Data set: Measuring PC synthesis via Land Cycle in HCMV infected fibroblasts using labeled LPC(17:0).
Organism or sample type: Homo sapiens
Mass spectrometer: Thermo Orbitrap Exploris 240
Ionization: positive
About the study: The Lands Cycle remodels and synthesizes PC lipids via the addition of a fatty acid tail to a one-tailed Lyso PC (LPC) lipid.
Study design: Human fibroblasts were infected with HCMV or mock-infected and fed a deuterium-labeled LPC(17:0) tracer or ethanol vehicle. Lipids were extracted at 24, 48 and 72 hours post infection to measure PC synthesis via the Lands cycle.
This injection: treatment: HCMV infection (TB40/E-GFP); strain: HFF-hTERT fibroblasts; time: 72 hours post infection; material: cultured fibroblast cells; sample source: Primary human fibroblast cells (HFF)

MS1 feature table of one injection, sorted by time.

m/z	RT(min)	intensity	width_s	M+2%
762.5424	7.87	7.4e5	2	-
607.4333	7.87	5.0e5	5	-
717.5895	7.87	3.4e5	6	-
730.5409	7.87	2.0e5	4	-
613.5150	7.88	6.0e5	5	-
480.3082	7.88	3.3e5	7	-
673.6072	7.88	3.0e5	6	-
822.6569	7.88	2.5e5	6	-
848.6151	7.88	2.1e5	5	-
569.4775	7.89	4.5e5	6	-
1159.9316	7.89	4.4e5	2	-
616.5425	7.90	1.9e5	7	-
871.6893	7.90	1.7e5	3	-
690.5429	7.91	3.4e5	7	-
510.5244	7.91	3.3e5	5	-
819.6054	7.91	1.9e5	14	-
502.4104	7.91	1.6e5	4	-
625.2363	7.91	1.5e5	3	-
946.7183	7.92	9.6e5	4	-
1516.1296	7.92	7.8e5	4	-
667.6714	7.92	7.2e5	4	-
1158.7839	7.92	6.9e5	4	74
1356.9089	7.92	5.6e5	4	-
862.6325	7.92	5.4e5	13	-
668.6737	7.92	5.4e5	3	-
1492.1339	7.92	4.8e5	3	-
809.6243	7.92	4.5e5	6	-
1542.1478	7.92	4.1e5	4	-
1514.1163	7.92	2.6e5	4	-
820.6548	7.92	2.1e5	9	-
588.5323	7.93	6.7e5	4	-
968.7003	7.93	6.0e5	4	-
1518.1397	7.93	3.9e5	3	-
630.5555	7.93	2.5e5	5	-
1547.1796	7.93	2.2e5	4	-
1552.1348	7.93	2.1e5	3	-
605.5501	7.94	7.3e5	5	-
692.5590	7.94	7.2e5	5	-
1387.8728	7.94	4.7e5	5	-
592.5468	7.94	3.1e5	2	-
1498.1209	7.94	3.0e5	5	-
758.6504	7.94	2.9e5	5	-
1539.1225	7.94	2.9e5	4	-
1541.1350	7.94	1.6e5	3	-
710.7134	7.95	6.7e5	4	-
597.5287	7.95	4.3e5	9	-
847.6904	7.95	4.2e5	6	-
1365.8953	7.95	2.6e5	9	-
696.6975	7.95	2.1e5	4	-
601.5561	7.95	2.1e5	9	-
777.5473	7.95	2.1e5	8	-
602.4846	7.95	2.0e5	10	-
833.2415	7.95	1.6e5	4	-
680.6186	7.97	4.9e5	9	-
821.6245	7.97	3.4e5	13	-
643.6065	7.97	3.3e5	4	-
844.6060	7.97	3.1e5	10	-
1487.1249	7.97	2.8e5	2	-
398.3629	7.97	2.6e5	13	-
536.1651	7.97	2.3e5	12	-
833.6486	7.98	1.1e6	9	-
1148.8021	7.98	1.1e6	4	27
1170.7843	7.98	7.3e5	5	29
850.6317	7.98	5.2e5	9	-
763.7286	7.98	4.1e5	4	-
855.6627	7.98	4.0e5	9	-
642.6029	7.98	3.7e5	5	-
781.5747	7.98	3.7e5	3	-
626.5177	7.98	3.3e5	4	-
563.4645	7.98	3.1e5	4	-
575.5399	7.98	2.8e5	4	-
799.6336	7.98	1.9e5	5	-
806.1057	7.98	1.8e5	4	-
662.6080	7.99	1.0e6	5	-
558.5090	7.99	6.0e5	4	-
559.4761	7.99	5.3e5	52	-
808.6206	7.99	5.3e5	13	-
771.6534	7.99	5.1e5	4	-
523.5195	7.99	3.7e5	4	-
595.5857	7.99	3.0e5	3	-
784.5222	7.99	2.4e5	9	-
561.4873	7.99	2.4e5	8	-
624.6403	7.99	2.2e5	2	-
596.5245	8.00	7.9e5	8	-
523.4720	8.00	7.1e5	5	-
844.6669	8.00	4.0e5	7	-
594.5817	8.00	3.3e5	5	-
520.3632	8.00	3.0e5	15	-
826.5727	8.00	2.7e5	11	-
818.5658	8.00	2.6e5	6	-
817.6787	8.00	2.3e5	3	-
562.4912	8.00	1.8e5	6	-
832.6077	8.00	1.7e5	9	-
767.5784	8.01	1.1e6	5	-
834.6534	8.01	6.2e5	7	-
811.1004	8.01	3.6e5	7	-
760.5234	8.01	3.4e5	6	-
518.3242	8.01	1.8e5	3	-
831.6031	8.01	1.6e5	9	-
895.5759	8.02	2.2e5	8	-
562.4098	8.02	1.9e5	10	-
816.5478	8.02	1.5e5	6	-
803.5599	8.02	1.3e5	8	-
800.1073	8.03	2.2e5	8	-
813.1143	8.03	2.2e5	7	-
806.5674	8.05	9.8e5	5	-
878.5852	8.05	6.7e5	8	-
338.3418	8.05	5.5e5	128	-
473.3987	8.05	3.2e5	3	-
601.4807	8.05	3.2e5	11	-
809.6512	8.05	2.3e5	6	-
736.5797	8.05	1.5e5	9	-
794.5693	8.06	9.4e5	10	-
897.7867	8.06	6.5e5	4	-
843.6630	8.06	4.9e5	17	-
532.4394	8.06	3.3e5	4	-
490.4252	8.06	2.8e5	3	-
828.6925	8.06	2.7e5	4	-
1363.8804	8.06	2.6e5	4	-
868.5572	8.06	2.3e5	7	-
616.5334	8.06	2.2e5	3	-
843.5945	8.06	1.6e5	5	-
896.5780	8.06	1.6e5	4	-
778.6565	8.07	3.8e5	4	-
574.5554	8.07	3.1e5	6	-
634.5403	8.07	2.5e5	7	-
589.5560	8.07	2.3e5	6	-
617.5134	8.07	1.5e5	4	-
807.6077	8.07	1.4e5	6	-
816.5795	8.07	1.4e5	4	-
840.5734	8.07	1.3e5	7	-
550.3527	8.07	9.5e4	7	-
515.4126	8.08	2.1e5	3	-
620.5973	8.08	1.6e5	4	-
740.6027	8.08	1.3e5	4	-
584.5248	8.09	1.1e6	7	11
1124.8022	8.09	9.5e5	4	23
1146.7836	8.09	7.6e5	4	-
590.5470	8.09	4.4e5	4	-
654.6031	8.09	2.1e5	6	-
744.1701	8.09	1.8e5	4	-
673.6503	8.09	1.6e5	9	-
355.0698	8.09	1.2e5	9	-
620.4943	8.09	9.7e4	6	-
589.4803	8.10	7.5e5	7	-
549.4876	8.10	6.7e5	7	-
669.6225	8.10	5.1e5	7	-
669.6870	8.10	3.9e5	4	-
883.6175	8.10	3.5e5	9	-
812.5427	8.10	2.9e5	10	-
550.5555	8.10	2.2e5	2	-
594.5113	8.10	2.0e5	5	-
695.6840	8.10	1.9e5	2	-
745.1699	8.10	1.7e5	3	-
311.2579	8.10	1.0e5	6	-
502.2926	8.11	1.6e5	4	-
763.5319	8.11	1.5e5	20	-
770.6386	8.11	1.1e5	6	-
268.2998	8.12	6.6e5	4	-
798.5373	8.12	3.3e5	11	-
889.6402	8.12	1.7e5	10	-
422.2174	8.12	1.6e5	48	-
862.5717	8.12	1.5e5	4	-
728.6036	8.12	1.5e5	4	-
668.6188	8.13	1.0e6	6	-
1150.8177	8.13	3.9e5	5	38
974.7493	8.13	3.4e5	5	-
864.5724	8.13	1.6e5	5	-
1375.8806	8.13	1.4e5	4	-
685.6171	8.13	1.4e5	4	-
618.5823	8.13	1.4e5	4	-
1353.8992	8.13	1.4e5	3	-
960.7342	8.14	7.7e5	4	-
502.3525	8.14	3.5e5	4	-
1172.7992	8.14	3.4e5	4	-
996.7321	8.14	2.2e5	4	-
865.6515	8.14	2.1e5	15	-
626.5721	8.14	1.3e5	2	-
601.5229	8.14	1.1e5	8	-
494.3240	8.14	1.1e5	5	-
812.6997	8.14	1.1e5	4	-
623.5442	8.14	9.7e4	6	-
921.5905	8.14	8.9e4	4	-
1153.8282	8.15	4.4e5	4	-
1202.7922	8.15	2.4e5	4	-
535.3969	8.15	2.1e5	54	-
1237.9246	8.15	1.6e5	3	-
982.7161	8.16	4.0e5	4	-
772.6646	8.16	3.9e5	4	-
706.5741	8.16	3.5e5	5	-
810.6353	8.16	3.3e5	10	-
590.5616	8.16	1.6e5	6	-
1186.7870	8.16	1.5e5	2	-
834.2396	8.16	1.3e5	5	-
824.6438	8.16	1.0e5	3	-
562.5558	8.17	8.6e5	4	-
580.5662	8.17	4.5e5	4	-
838.6864	8.17	2.0e5	6	-
602.5482	8.17	1.9e5	4	-
681.6866	8.18	2.8e5	3	-
531.4449	8.18	2.3e5	32	-
1008.7319	8.18	2.3e5	5	-
682.6836	8.18	2.0e5	2	-
800.5522	8.18	1.9e5	2	-
804.5486	8.18	1.4e5	4	-
616.5421	8.18	1.2e5	7	-
537.1658	8.18	1.1e5	9	-
780.5913	8.19	9.6e5	10	-
1162.8184	8.19	7.9e5	4	27
1413.0045	8.19	6.5e5	2	55
822.6370	8.19	5.8e5	9	-
1184.8004	8.19	5.4e5	4	-
821.6724	8.19	5.0e5	9	-
852.6473	8.19	4.7e5	14	-
986.7502	8.19	4.2e5	4	-
783.6546	8.19	3.8e5	9	-
802.5721	8.19	3.3e5	6	-
620.5272	8.19	3.0e5	8	-
622.5398	8.19	2.9e5	6	-
652.5883	8.19	1.9e5	8	-
1427.0195	8.20	8.1e5	3	51
1347.8821	8.20	7.8e5	3	45
615.5715	8.20	6.7e5	7	-
762.5591	8.20	5.0e5	5	-
694.4963	8.20	3.5e5	4	-
1278.9452	8.20	3.3e5	2	-
580.5356	8.20	2.8e5	4	-
1277.9413	8.20	2.4e5	3	-
1061.6240	8.20	2.3e5	5	-
811.6394	8.20	2.3e5	8	-
330.3051	8.20	1.9e5	9	-
617.5036	8.20	1.6e5	9	-
607.3907	8.21	1.1e6	4	-
701.4095	8.21	6.8e5	4	-
774.5400	8.21	3.9e5	6	-
918.7098	8.21	2.0e5	4	-
577.5570	8.21	1.5e5	3	-
616.4634	8.21	9.9e4	7	-
572.5250	8.22	6.7e5	4	-
660.5925	8.22	5.0e5	5	-
656.6185	8.22	4.6e5	6	-
576.5066	8.22	3.9e5	9	-
593.5975	8.22	3.7e5	5	-
1228.0115	8.22	3.4e5	3	-
1469.0959	8.22	2.8e5	4	-
753.4236	8.22	2.4e5	4	-
638.6571	8.22	1.2e5	3	-
652.6716	8.23	6.5e5	5	-
798.6808	8.23	6.2e5	5	-
537.4875	8.23	6.1e5	5	-
766.6550	8.23	5.1e5	4	-
577.4805	8.23	5.1e5	5	-
885.7863	8.23	4.3e5	5	-
828.5760	8.23	1.3e5	6	-
587.5485	8.24	2.5e5	5	-
624.6404	8.24	1.7e5	4	-
638.5713	8.24	1.3e5	6	-
484.3844	8.25	8.8e4	7	-
775.6681	8.26	9.0e5	8	22
325.2737	8.26	4.5e5	12	-
699.6656	8.26	4.4e5	6	-
853.6498	8.26	3.9e5	15	-
776.5444	8.26	3.5e5	13	-
864.6475	8.26	3.2e5	16	-
668.6945	8.26	2.7e5	5	-
738.6415	8.26	1.6e5	9	-
704.6171	8.26	1.4e5	3	-
532.3399	8.26	1.3e5	4	-
460.3056	8.26	1.3e5	14	-
464.2640	8.26	1.2e5	3	-
490.2282	8.26	1.1e5	36	-
575.5033	8.27	6.8e5	9	-
624.2361	8.27	5.0e5	4	48
858.6599	8.27	1.7e5	3	-
631.4702	8.27	1.4e5	7	-
339.3451	8.27	1.3e5	21	-
842.5912	8.27	8.8e4	16	-
824.6146	8.28	7.6e5	9	-
820.5831	8.28	5.4e5	5	-
296.3312	8.28	4.9e5	3	-
630.6186	8.28	4.0e5	4	-
897.7859	8.28	3.8e5	3	-
876.6707	8.28	3.6e5	4	-
848.6394	8.28	2.5e5	4	-
842.5636	8.28	1.5e5	5	-
665.6273	8.28	1.3e5	3	-
892.6004	8.28	1.2e5	10	-
901.6530	8.28	1.2e5	3	-
846.6242	8.28	1.2e5	18	-
877.6390	8.28	1.2e5	7	-
738.5889	8.28	1.1e5	9	-
653.5911	8.28	9.1e4	4	-
786.6366	8.29	1.1e6	11	-
809.6492	8.29	9.6e5	6	-
823.6662	8.29	7.0e5	7	-
1138.8182	8.29	6.8e5	4	30
1160.8003	8.29	6.3e5	4	-
845.6794	8.29	4.1e5	11	-
563.4283	8.29	3.1e5	59	-
857.6797	8.29	2.5e5	13	-
962.7518	8.29	2.2e5	4	-
869.7542	8.29	2.1e5	3	-
648.6293	8.29	2.0e5	7	-
937.7995	8.29	1.9e5	2	-
854.6901	8.29	1.8e5	3	-
984.7327	8.29	1.7e5	3	-
1155.8454	8.29	1.3e5	2	-
894.6291	8.29	1.2e5	10	-
784.5103	8.29	9.4e4	5	-
634.6130	8.30	2.0e5	3	-
767.5587	8.30	2.0e5	16	-
900.5879	8.30	1.4e5	4	-
564.5714	8.30	1.3e5	4	-
673.6502	8.31	1.2e5	6	-
610.5762	8.31	1.1e5	3	-
790.5716	8.32	7.8e5	6	-
608.5275	8.32	5.6e5	7	-
839.6795	8.32	2.2e5	7	-
371.1013	8.32	1.2e5	47	-
582.5819	8.33	9.9e5	4	-
603.5719	8.33	9.1e5	7	-
687.6660	8.33	6.9e5	6	14
778.5735	8.33	4.8e5	8	-
568.5345	8.33	4.6e5	6	-
668.6185	8.33	3.6e5	7	-
897.6347	8.33	2.8e5	11	-
851.6374	8.33	2.4e5	10	-
640.5871	8.33	2.1e5	8	-
726.6387	8.33	2.0e5	5	-
332.3209	8.33	1.4e5	8	-
740.6571	8.33	1.2e5	4	-
581.5139	8.33	1.2e5	6	-
1164.8341	8.33	9.5e4	4	-
318.3052	8.33	9.3e4	8	-
654.6027	8.33	9.1e4	3	-
660.5560	8.34	1.6e5	6	-
862.6295	8.34	1.3e5	14	-
537.5352	8.34	9.0e4	13	-
647.5024	8.34	8.3e4	5	-
890.6628	8.35	1.3e5	9	-
311.2580	8.35	1.1e5	7	-
903.6536	8.36	6.2e5	10	-
612.5924	8.36	4.7e5	12	-
1150.8185	8.36	4.3e5	5	38
1172.7997	8.36	3.4e5	4	20
632.5979	8.36	2.9e5	4	-
876.5877	8.36	2.3e5	5	-
568.3630	8.36	2.1e5	27	-
1075.8712	8.36	1.6e5	3	-
615.5897	8.36	1.5e5	3	-
626.5868	8.36	1.4e5	9	-
898.6391	8.36	1.4e5	8	-
800.5539	8.36	1.3e5	7	-
744.6503	8.36	1.3e5	4	-
771.6092	8.37	5.9e5	5	-
628.5512	8.37	4.2e5	14	-
720.6505	8.37	3.5e5	6	-
792.5897	8.37	2.7e5	6	-
850.6294	8.37	2.3e5	9	-
641.5894	8.37	2.0e5	5	-
322.3468	8.37	1.9e5	3	-
644.5970	8.37	1.8e5	9	-
887.8024	8.37	1.8e5	4	-
836.1690	8.37	1.7e5	7	-
971.6414	8.37	1.6e5	11	-
624.6289	8.37	1.3e5	4	-
956.7405	8.37	1.1e5	2	-
786.6819	8.39	1.0e6	4	-
636.5566	8.39	5.6e5	6	-
604.5771	8.39	4.1e5	9	-
641.5119	8.39	2.8e5	6	-
601.5210	8.39	2.4e5	9	-
920.6441	8.39	1.6e5	8	-
654.5772	8.39	1.4e5	5	-
893.6255	8.39	1.3e5	11	-
965.6239	8.39	1.2e5	7	-
878.6657	8.39	9.9e4	6	-
768.5593	8.39	8.9e4	10	-
635.4649	8.40	4.0e5	4	-
636.5919	8.40	2.6e5	6	-
1022.7471	8.40	2.2e5	4	-
1215.9919	8.40	2.0e5	4	-
858.6818	8.40	1.8e5	6	-
426.3194	8.40	1.4e5	7	-
798.5263	8.40	1.1e5	31	-
988.6846	8.40	1.1e5	6	-
703.5740	8.40	9.1e4	4	-
576.5714	8.41	8.2e5	5	-
398.3347	8.41	5.3e5	8	-
594.5819	8.41	5.2e5	5	-
1000.7658	8.41	3.1e5	4	-
772.7018	8.41	2.9e5	5	-
616.5635	8.41	2.5e5	4	-
597.5093	8.41	2.0e5	4	-
696.6142	8.41	2.0e5	6	-
824.6517	8.42	3.8e5	12	-
641.5466	8.42	3.8e5	6	-
693.5642	8.42	3.2e5	4	-
688.6083	8.42	3.1e5	4	-
767.5765	8.42	2.2e5	6	-
